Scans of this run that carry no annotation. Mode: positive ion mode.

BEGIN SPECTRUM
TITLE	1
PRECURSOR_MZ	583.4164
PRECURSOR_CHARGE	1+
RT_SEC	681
583.414[100]
END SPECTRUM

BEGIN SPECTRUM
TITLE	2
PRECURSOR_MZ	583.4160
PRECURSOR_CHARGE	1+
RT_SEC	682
583.414[100]
END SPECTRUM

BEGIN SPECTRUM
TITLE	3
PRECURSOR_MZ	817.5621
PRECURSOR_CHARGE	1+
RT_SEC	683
617.384[1]
817.559[100]
END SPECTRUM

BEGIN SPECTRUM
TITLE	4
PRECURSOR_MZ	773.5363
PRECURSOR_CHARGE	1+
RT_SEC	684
573.358[1]
773.534[100]
END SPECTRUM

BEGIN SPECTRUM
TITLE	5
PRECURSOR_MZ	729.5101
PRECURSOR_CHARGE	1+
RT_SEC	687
529.332[1]
729.508[100]
END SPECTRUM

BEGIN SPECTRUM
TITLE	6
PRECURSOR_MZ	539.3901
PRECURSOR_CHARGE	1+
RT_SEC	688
339.212[2]
395.274[2]
539.388[100]
END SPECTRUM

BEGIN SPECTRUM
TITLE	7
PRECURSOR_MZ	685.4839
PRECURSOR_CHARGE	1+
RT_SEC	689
485.306[1]
685.482[100]
END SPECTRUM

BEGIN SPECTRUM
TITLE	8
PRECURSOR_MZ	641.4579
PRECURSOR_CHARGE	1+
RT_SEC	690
641.456[100]
END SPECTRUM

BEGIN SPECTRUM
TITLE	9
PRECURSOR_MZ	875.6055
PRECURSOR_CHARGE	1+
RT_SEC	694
115.915[1]
139.956[1]
227.200[2]
256.240[1]
381.395[1]
515.252[3]
666.879[1]
692.312[1]
875.599[100]
END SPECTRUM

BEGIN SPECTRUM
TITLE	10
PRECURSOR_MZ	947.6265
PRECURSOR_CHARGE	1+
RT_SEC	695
66.062[1]
166.996[1]
186.976[1]
209.756[1]
216.769[1]
233.146[1]
362.974[1]
363.362[2]
449.399[1]
501.296[2]
545.323[2]
851.529[1]
947.622[100]
END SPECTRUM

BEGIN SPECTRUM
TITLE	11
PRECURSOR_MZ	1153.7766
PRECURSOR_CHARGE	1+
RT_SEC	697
75.014[2]
92.077[3]
104.987[2]
163.889[2]
183.132[3]
195.938[4]
207.806[2]
207.830[3]
242.165[2]
278.781[3]
295.263[2]
298.781[2]
375.189[3]
446.375[3]
638.093[2]
689.500[2]
1122.751[3]
1153.773[100]
END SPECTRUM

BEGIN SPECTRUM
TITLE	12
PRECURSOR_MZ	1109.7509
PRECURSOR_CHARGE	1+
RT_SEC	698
1109.745[100]
1109.951[4]
1110.047[3]
END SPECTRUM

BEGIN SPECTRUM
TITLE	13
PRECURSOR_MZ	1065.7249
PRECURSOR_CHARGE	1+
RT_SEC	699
1065.719[100]
1065.914[5]
1066.001[4]
END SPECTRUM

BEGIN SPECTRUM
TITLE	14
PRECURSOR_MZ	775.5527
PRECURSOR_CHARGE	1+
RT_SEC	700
413.210[1]
775.549[100]
END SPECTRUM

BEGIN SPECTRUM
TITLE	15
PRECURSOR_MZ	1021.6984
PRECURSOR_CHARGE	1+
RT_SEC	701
1021.694[100]
1021.875[5]
1021.960[4]
END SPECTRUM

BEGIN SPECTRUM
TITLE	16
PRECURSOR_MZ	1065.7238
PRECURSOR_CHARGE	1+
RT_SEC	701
75.075[2]
87.914[2]
90.088[2]
197.825[2]
234.179[3]
247.734[1]
254.908[2]
309.680[2]
508.551[2]
517.760[2]
579.992[2]
602.216[2]
817.097[2]
848.708[2]
1025.677[4]
1065.718[100]
END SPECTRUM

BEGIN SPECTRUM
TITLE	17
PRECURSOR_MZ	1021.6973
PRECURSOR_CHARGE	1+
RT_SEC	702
1021.693[100]
1021.872[5]
1021.959[4]
END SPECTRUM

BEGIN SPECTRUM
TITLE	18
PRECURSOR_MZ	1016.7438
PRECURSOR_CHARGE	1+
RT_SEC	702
63.058[5]
65.949[5]
75.093[5]
102.943[6]
125.963[5]
130.155[5]
142.032[5]
177.808[5]
213.103[5]
227.199[100]
283.219[5]
312.918[5]
399.805[5]
420.223[6]
517.361[5]
541.940[5]
743.740[5]
800.343[5]
853.763[5]
980.649[18]
981.669[20]
END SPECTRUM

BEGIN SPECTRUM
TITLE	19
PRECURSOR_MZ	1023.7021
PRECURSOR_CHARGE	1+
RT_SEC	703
1021.693[100]
1021.880[4]
1023.699[71]
END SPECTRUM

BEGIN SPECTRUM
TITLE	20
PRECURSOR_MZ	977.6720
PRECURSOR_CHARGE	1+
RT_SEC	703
977.668[100]
977.838[5]
977.918[4]
END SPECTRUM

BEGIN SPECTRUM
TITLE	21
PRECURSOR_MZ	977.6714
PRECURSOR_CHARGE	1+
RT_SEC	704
977.667[100]
977.834[5]
977.917[4]
END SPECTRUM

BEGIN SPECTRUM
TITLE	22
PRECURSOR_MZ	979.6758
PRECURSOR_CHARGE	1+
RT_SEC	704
977.668[100]
977.834[5]
977.918[4]
979.673[68]
END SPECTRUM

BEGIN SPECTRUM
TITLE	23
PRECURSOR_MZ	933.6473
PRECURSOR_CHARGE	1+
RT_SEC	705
933.643[100]
END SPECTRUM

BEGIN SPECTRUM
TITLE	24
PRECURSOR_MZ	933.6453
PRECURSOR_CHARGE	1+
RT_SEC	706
933.642[100]
933.801[3]
933.875[3]
END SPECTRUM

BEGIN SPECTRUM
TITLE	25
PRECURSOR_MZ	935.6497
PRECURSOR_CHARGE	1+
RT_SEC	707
933.642[100]
935.648[81]
END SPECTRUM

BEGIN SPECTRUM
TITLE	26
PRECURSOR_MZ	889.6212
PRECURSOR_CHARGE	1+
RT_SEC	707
889.617[100]
889.763[5]
889.834[4]
END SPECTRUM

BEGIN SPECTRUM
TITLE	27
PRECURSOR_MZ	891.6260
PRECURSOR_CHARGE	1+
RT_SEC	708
889.616[100]
889.762[4]
889.833[4]
891.622[80]
END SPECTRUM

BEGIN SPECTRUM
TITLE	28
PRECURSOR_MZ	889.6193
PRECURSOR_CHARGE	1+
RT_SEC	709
889.617[100]
889.834[3]
END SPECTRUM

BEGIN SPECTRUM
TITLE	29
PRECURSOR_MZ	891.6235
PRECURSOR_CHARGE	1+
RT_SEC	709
889.617[100]
891.623[89]
END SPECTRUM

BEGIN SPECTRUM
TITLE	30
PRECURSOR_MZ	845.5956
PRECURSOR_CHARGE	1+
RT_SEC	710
845.590[100]
END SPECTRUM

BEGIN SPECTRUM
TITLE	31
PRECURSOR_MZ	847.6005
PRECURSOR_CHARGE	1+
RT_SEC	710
845.590[100]
845.727[4]
847.596[76]
END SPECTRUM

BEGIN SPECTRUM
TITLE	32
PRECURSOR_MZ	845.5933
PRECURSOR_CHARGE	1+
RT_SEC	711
845.590[100]
END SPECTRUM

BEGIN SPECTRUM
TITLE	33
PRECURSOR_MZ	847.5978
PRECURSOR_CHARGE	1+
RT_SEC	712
842.276[2]
842.465[2]
842.656[2]
842.845[2]
843.038[2]
843.227[2]
843.420[2]
843.607[2]
843.801[2]
843.990[2]
844.182[2]
844.373[2]
844.565[3]
844.756[3]
844.946[2]
845.134[2]
845.593[100]
845.730[5]
845.882[4]
847.597[85]
END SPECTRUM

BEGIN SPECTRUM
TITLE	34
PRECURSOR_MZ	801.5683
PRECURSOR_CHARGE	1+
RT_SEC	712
801.565[100]
END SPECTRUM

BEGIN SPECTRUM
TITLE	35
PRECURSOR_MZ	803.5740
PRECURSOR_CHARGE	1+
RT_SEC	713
801.565[100]
801.693[4]
803.571[90]
END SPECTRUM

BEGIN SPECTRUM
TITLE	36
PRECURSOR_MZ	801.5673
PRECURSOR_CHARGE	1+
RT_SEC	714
801.565[100]
END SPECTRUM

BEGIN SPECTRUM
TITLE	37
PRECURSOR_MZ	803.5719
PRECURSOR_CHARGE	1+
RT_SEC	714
801.564[100]
801.692[3]
803.570[90]
END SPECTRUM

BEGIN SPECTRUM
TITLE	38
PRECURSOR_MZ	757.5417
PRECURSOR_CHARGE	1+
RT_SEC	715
557.362[1]
757.538[100]
END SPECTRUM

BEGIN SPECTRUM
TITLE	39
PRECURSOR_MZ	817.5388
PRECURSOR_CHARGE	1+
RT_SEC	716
77.067[4]
81.033[4]
106.876[4]
115.095[5]
166.021[5]
223.828[5]
375.229[4]
434.453[5]
457.454[5]
484.192[4]
625.839[4]
649.642[5]
706.038[5]
757.540[56]
759.529[11]
801.486[9]
817.536[100]
END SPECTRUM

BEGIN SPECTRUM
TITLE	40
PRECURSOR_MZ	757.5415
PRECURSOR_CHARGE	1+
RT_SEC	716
757.539[100]
END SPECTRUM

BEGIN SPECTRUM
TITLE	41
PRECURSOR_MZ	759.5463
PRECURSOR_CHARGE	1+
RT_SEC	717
757.538[64]
759.544[100]
END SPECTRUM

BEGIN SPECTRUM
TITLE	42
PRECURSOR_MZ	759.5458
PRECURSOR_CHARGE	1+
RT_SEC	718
757.539[69]
759.545[100]
END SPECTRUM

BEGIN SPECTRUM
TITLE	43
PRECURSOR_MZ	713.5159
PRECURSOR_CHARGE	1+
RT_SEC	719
713.513[100]
END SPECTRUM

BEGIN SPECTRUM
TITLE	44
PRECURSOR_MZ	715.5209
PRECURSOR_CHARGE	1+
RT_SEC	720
713.512[32]
715.518[100]
END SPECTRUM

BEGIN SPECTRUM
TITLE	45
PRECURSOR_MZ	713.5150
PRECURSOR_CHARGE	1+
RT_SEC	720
513.337[1]
713.513[100]
END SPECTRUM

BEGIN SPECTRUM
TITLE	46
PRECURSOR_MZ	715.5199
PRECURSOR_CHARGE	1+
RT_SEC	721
713.512[25]
715.518[100]
END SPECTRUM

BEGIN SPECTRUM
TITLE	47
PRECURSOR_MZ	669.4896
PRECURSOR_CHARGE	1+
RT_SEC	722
669.487[100]
END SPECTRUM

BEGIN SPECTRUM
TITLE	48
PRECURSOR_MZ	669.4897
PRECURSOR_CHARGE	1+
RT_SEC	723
669.487[100]
END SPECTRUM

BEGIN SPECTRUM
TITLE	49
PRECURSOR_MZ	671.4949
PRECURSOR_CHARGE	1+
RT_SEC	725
670.490[93]
670.587[3]
670.632[3]
671.493[100]
END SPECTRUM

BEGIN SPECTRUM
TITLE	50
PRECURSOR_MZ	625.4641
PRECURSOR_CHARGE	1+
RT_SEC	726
625.461[100]
END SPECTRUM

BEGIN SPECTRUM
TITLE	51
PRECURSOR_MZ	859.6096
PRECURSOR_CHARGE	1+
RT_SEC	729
659.431[1]
660.432[1]
791.558[1]
859.605[100]
END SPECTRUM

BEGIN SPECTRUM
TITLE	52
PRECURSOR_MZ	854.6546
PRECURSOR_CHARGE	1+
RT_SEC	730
68.088[5]
80.061[5]
144.150[5]
163.821[6]
223.173[5]
227.199[100]
241.215[85]
275.800[6]
296.251[6]
326.134[5]
508.841[5]
535.164[6]
669.490[11]
END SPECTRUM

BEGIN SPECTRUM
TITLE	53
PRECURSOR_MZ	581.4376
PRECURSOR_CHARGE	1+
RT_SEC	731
581.436[100]
END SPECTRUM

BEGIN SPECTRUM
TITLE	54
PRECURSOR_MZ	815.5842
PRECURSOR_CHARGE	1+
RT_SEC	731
615.404[2]
616.406[1]
815.579[100]
END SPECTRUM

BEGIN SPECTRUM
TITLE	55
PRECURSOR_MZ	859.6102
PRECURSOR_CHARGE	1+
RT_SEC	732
227.199[1]
270.985[1]
583.247[2]
584.249[1]
603.214[1]
659.427[2]
660.430[1]
825.578[1]
859.605[100]
END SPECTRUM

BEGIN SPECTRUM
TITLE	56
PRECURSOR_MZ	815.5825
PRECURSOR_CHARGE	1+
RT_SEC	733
615.403[3]
616.404[1]
815.580[100]
END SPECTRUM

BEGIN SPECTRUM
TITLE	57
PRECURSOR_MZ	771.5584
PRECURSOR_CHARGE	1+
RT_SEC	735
571.378[2]
572.381[1]
771.554[100]
END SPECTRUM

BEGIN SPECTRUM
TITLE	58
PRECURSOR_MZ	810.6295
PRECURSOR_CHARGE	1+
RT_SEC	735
87.993[2]
89.059[6]
90.866[2]
94.905[2]
109.100[2]
133.085[5]
169.935[2]
185.152[76]
197.224[2]
199.168[5]
213.148[4]
227.199[100]
241.214[48]
255.230[15]
283.261[99]
311.291[7]
555.211[3]
579.617[2]
616.306[2]
649.783[2]
732.078[2]
796.656[2]
END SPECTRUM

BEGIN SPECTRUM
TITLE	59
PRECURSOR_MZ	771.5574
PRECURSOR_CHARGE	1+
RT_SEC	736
399.191[1]
571.378[3]
572.383[1]
771.554[100]
END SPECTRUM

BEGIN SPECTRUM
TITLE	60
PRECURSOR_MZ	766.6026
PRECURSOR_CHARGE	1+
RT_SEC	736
227.199[100]
241.215[91]
255.230[3]
END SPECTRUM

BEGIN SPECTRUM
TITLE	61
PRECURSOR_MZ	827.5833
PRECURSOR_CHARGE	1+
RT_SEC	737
69.103[1]
214.762[1]
262.049[1]
280.112[1]
385.177[2]
386.180[1]
473.697[1]
628.015[1]
648.549[1]
659.287[1]
677.963[1]
727.381[1]
775.938[1]
827.579[100]
END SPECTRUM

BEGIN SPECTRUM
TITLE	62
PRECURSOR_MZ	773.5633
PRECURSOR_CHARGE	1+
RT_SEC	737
378.763[1]
399.193[1]
487.324[1]
571.374[1]
572.379[3]
573.384[2]
773.560[100]
END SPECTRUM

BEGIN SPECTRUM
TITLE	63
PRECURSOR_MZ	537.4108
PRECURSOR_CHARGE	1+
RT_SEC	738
537.409[100]
END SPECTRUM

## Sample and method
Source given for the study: environmental samples
Instrument: LTQ Orbitrap Elite
Run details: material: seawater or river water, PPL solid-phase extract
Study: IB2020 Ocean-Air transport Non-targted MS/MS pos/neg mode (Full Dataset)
